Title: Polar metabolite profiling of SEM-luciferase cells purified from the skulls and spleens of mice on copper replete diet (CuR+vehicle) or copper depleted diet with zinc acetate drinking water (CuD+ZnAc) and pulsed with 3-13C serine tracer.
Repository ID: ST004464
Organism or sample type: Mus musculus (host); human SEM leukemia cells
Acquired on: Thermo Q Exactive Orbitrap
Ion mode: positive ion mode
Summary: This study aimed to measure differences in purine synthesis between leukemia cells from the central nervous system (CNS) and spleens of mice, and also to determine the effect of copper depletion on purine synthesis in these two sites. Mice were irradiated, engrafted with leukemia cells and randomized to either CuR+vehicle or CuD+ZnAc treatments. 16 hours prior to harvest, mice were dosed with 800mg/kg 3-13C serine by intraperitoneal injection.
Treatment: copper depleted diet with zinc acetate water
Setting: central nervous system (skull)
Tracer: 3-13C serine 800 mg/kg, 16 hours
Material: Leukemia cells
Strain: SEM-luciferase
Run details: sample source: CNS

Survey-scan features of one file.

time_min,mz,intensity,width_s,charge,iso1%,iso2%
11.15,560.092,1.3e5,16,-,-,-
11.15,247.082,1.2e5,39,-,-,-
11.15,198.075,1.1e5,37,-,-,-
11.15,290.088,1.1e5,14,-,-,-
11.19,191.163,1.1e5,25,-,-,-
11.21,344.092,2.3e5,16,-,-,-
11.21,830.477,2.3e5,27,-,-,-
11.21,291.073,2.1e5,12,-,-,-
11.21,313.052,1.3e5,9,-,-,-
11.21,180.065,1.2e5,49,-,-,-
11.23,184.081,1.4e5,13,-,-,-
11.24,708.481,2.5e5,60,-,-,-
11.24,766.668,2.0e5,32,-,-,-
11.24,645.097,1.8e5,14,-,-,-
11.24,766.590,1.8e5,43,-,-,-
11.24,620.038,1.4e5,10,-,-,-
11.24,154.086,1.1e5,31,-,-,-
11.26,766.977,2.1e5,24,-,-,-
11.28,830.310,1.2e5,10,3,211,-
11.30,766.745,2.4e5,41,-,-,-
11.30,768.047,1.6e5,22,-,-,-
11.30,130.086,1.3e5,19,-,-,-
11.32,766.822,2.3e5,22,-,-,-
11.32,160.180,1.2e5,42,-,-,-
11.34,221.146,3.6e5,15,-,-,-
11.34,217.004,2.4e5,16,-,-,-
11.34,207.107,2.3e5,14,-,-,-
11.34,119.085,1.8e5,17,-,-,-
11.34,292.992,1.3e5,12,-,-,-
11.34,358.081,1.3e5,16,-,-,-
11.36,828.059,1.3e6,60,-,-,-
11.36,621.285,1.3e6,39,-,-,-
11.36,621.410,1.2e6,43,-,-,-
11.36,621.535,9.5e5,37,-,-,-
11.36,621.661,6.3e5,42,-,-,-
11.36,236.047,6.1e5,13,-,-,-
11.36,141.050,5.9e5,15,-,-,-
11.36,213.034,5.9e5,14,-,-,-
11.36,182.077,5.7e5,17,-,-,-
11.36,82.013,4.7e5,15,-,-,-
11.36,993.884,4.4e5,39,-,-,-
11.36,994.085,4.0e5,19,-,-,-
11.36,117.113,3.2e5,15,-,-,-
11.36,264.046,2.8e5,22,-,-,-
11.36,254.056,1.9e5,12,-,-,-
11.36,70.065,1.1e5,31,-,-,-
11.36,752.483,1.1e5,16,-,-,-
11.38,827.891,9.0e5,59,-,-,-
11.38,710.474,7.0e5,48,-,-,-
11.38,165.067,4.9e5,19,-,-,-
11.38,176.147,2.5e5,16,-,-,-
11.38,708.455,1.3e5,7,-,-,-
11.38,134.966,1.1e5,7,-,-,-
11.42,366.048,1.8e5,15,-,-,-
11.44,710.331,1.2e6,43,-,-,-
11.44,590.055,1.1e6,13,1,22,-
11.44,621.159,8.3e5,41,-,-,-
11.44,709.615,8.0e5,44,-,-,-
11.44,828.560,6.8e5,54,-,-,-
11.44,993.283,4.3e5,22,1,49,-
11.44,320.095,2.1e5,13,-,-,-
11.44,467.967,1.9e5,9,-,-,-
11.46,827.724,3.5e5,24,-,-,-
11.46,204.145,2.7e5,22,-,-,-
11.46,489.936,2.4e5,15,-,-,-
11.46,158.128,1.3e5,16,-,-,-
11.46,308.079,1.2e5,39,-,-,-
11.48,277.093,5.1e5,14,-,-,-
11.48,635.108,2.4e5,13,-,-,-
11.48,433.014,1.8e5,19,-,-,-
11.48,619.133,1.4e5,12,-,-,-
11.48,340.012,1.2e5,29,-,-,-
11.50,616.128,3.1e5,13,-,-,-
11.50,409.055,2.4e5,17,-,-,-
11.50,259.085,1.5e5,14,-,-,-
11.50,191.163,1.2e5,6,-,-,-
11.52,427.062,4.1e5,17,-,-,-
11.52,232.077,1.1e5,14,-,-,-
11.53,410.051,8.1e5,20,1,14,-
11.53,307.072,3.3e5,12,2,34,-
11.55,322.063,8.1e5,14,1,13,-
11.55,711.092,1.4e5,10,-,-,-
11.55,473.235,1.1e5,64,-,-,-
11.57,248.070,4.0e5,12,-,-,-
11.57,828.727,4.0e5,56,-,-,-
11.57,621.034,3.5e5,21,-,-,-
11.57,269.099,2.7e5,172,-,-,-
11.57,711.903,2.5e5,8,-,-,-
11.57,993.082,1.8e5,57,-,-,-
11.57,244.018,1.6e5,17,-,-,-
11.57,230.061,1.2e5,6,-,-,-
11.57,184.081,1.2e5,12,-,-,-
11.57,181.060,1.2e5,145,-,-,-
11.57,285.060,1.1e5,5,-,-,-
11.59,263.080,1.1e6,13,-,-,-
11.59,215.079,5.6e5,13,-,-,-
11.59,710.760,2.9e5,52,-,-,-
11.59,142.938,2.6e5,13,-,-,-
11.59,312.027,1.8e5,14,-,-,-
11.59,202.996,1.5e5,8,-,-,-
11.59,262.880,1.4e5,7,-,-,-
11.59,306.081,1.2e5,7,-,-,-
11.59,283.948,1.1e5,6,-,-,-
11.61,245.071,5.6e5,13,-,-,-
11.61,621.787,4.6e5,8,-,-,-
11.61,844.556,1.4e5,14,-,-,-
11.61,289.239,1.3e5,60,-,-,-
11.63,724.040,1.8e5,12,-,-,-
11.65,249.066,8.9e5,13,1,12,-
11.65,710.618,4.5e5,42,-,-,-
11.65,158.117,1.1e5,64,-,-,-
11.67,993.684,5.5e5,48,-,-,-
11.67,357.026,2.0e5,32,-,-,-
11.67,264.083,1.1e5,9,-,-,-
11.69,384.058,6.8e5,16,1,15,-
11.69,993.483,5.6e5,50,-,-,-
11.69,712.330,2.1e5,60,-,-,-
11.69,143.081,1.4e5,36,-,-,-
11.69,259.014,1.4e5,13,-,-,-
11.69,352.071,1.2e5,14,-,-,-
11.71,317.037,4.7e5,25,-,-,-
11.71,712.044,3.9e5,15,-,-,-
11.71,353.981,3.6e5,12,-,-,-
11.71,525.004,1.7e5,12,-,-,-
11.71,269.021,1.4e5,23,-,-,-
11.73,165.050,3.1e5,16,-,-,-
11.73,389.013,1.9e5,19,-,-,-
11.75,152.056,7.2e5,19,-,-,-
11.75,353.991,2.7e5,15,-,-,-
11.75,766.822,2.2e5,15,-,-,-
11.75,253.061,1.9e5,13,-,-,-
11.75,766.899,1.9e5,23,-,-,-
11.75,312.959,1.6e5,13,-,-,-
11.75,530.892,1.2e5,13,-,-,-
11.77,215.014,1.2e6,24,-,-,-
11.77,520.938,8.6e5,14,1,24,14
11.77,506.994,7.7e5,13,1,26,-
11.77,407.008,6.7e5,10,1,30,-
11.77,498.973,4.9e5,15,-,-,-
11.77,207.059,4.4e5,15,-,-,-
11.77,621.907,3.8e5,17,-,-,-
11.77,278.003,3.6e5,15,-,-,-
11.77,191.066,2.9e5,15,-,-,-
11.77,483.982,2.9e5,12,1,41,-
11.77,525.922,2.2e5,12,-,-,-
11.77,766.669,1.8e5,24,-,-,-
11.77,292.042,1.8e5,15,-,-,-
11.77,723.934,1.6e5,7,-,-,-
11.77,236.994,1.5e5,23,-,-,-
11.77,181.081,1.3e5,9,-,-,-
11.77,321.899,1.3e5,7,-,-,-
11.77,296.011,1.2e5,7,-,-,-
11.77,305.039,1.1e5,13,-,-,-
11.79,465.985,7.0e5,16,-,-,-
11.79,325.029,2.6e5,15,-,-,-
11.79,235.052,2.4e5,13,-,-,-
11.79,657.993,2.0e5,8,-,-,-
11.79,97.027,1.6e5,19,-,-,-
11.80,698.939,1.3e6,10,1,25,18
11.80,604.888,4.6e5,15,-,-,-
11.80,569.920,4.1e5,15,1,29,-
11.80,364.048,3.9e5,17,-,-,-
11.80,124.041,2.8e5,28,-,-,-
11.80,526.920,2.4e5,13,-,-,-
11.80,541.948,2.1e5,12,-,-,-
11.80,990.891,2.0e5,8,-,-,-
11.80,712.473,1.8e5,27,-,-,-
11.80,647.930,1.7e5,12,-,-,-
11.80,210.059,1.6e5,22,-,-,-
11.80,212.038,1.2e5,6,-,-,-
11.80,846.912,1.1e5,10,-,-,-
11.80,154.044,1.1e5,51,-,-,-
11.82,309.997,1.0e6,13,-,-,-
11.82,404.987,8.2e5,16,-,-,-
11.82,528.893,7.8e5,14,1,24,-
11.82,422.013,7.2e5,15,-,-,-
11.82,292.972,6.5e5,13,-,-,-
11.82,564.964,5.7e5,14,1,17,-
11.82,720.908,2.8e5,10,-,-,-
11.82,949.945,2.2e5,10,-,-,-
11.82,927.974,1.5e5,6,-,-,-
11.82,141.065,1.1e5,46,-,-,-
11.84,176.994,5.4e5,13,-,-,-
11.84,97.028,3.1e5,15,-,-,-
11.84,622.036,1.4e5,22,-,-,-
11.84,496.931,1.3e5,10,-,-,-
11.86,124.043,2.1e5,12,-,-,-
11.86,406.076,1.7e5,9,-,-,-
11.88,243.020,1.2e6,20,-,-,-
11.88,213.014,1.6e5,14,-,-,-
11.88,314.952,1.6e5,13,-,-,-
11.90,828.393,1.0e6,53,-,-,-
11.90,378.047,8.1e5,17,1,14,-
11.90,225.013,6.8e5,16,-,-,-
11.90,454.998,6.1e5,24,1,28,19
11.90,387.012,3.6e5,14,-,-,-
11.90,153.040,3.3e5,12,-,-,-
11.90,437.067,3.1e5,68,-,-,-
11.90,205.153,2.5e5,25,-,-,-
11.90,413.974,1.9e5,21,-,-,-
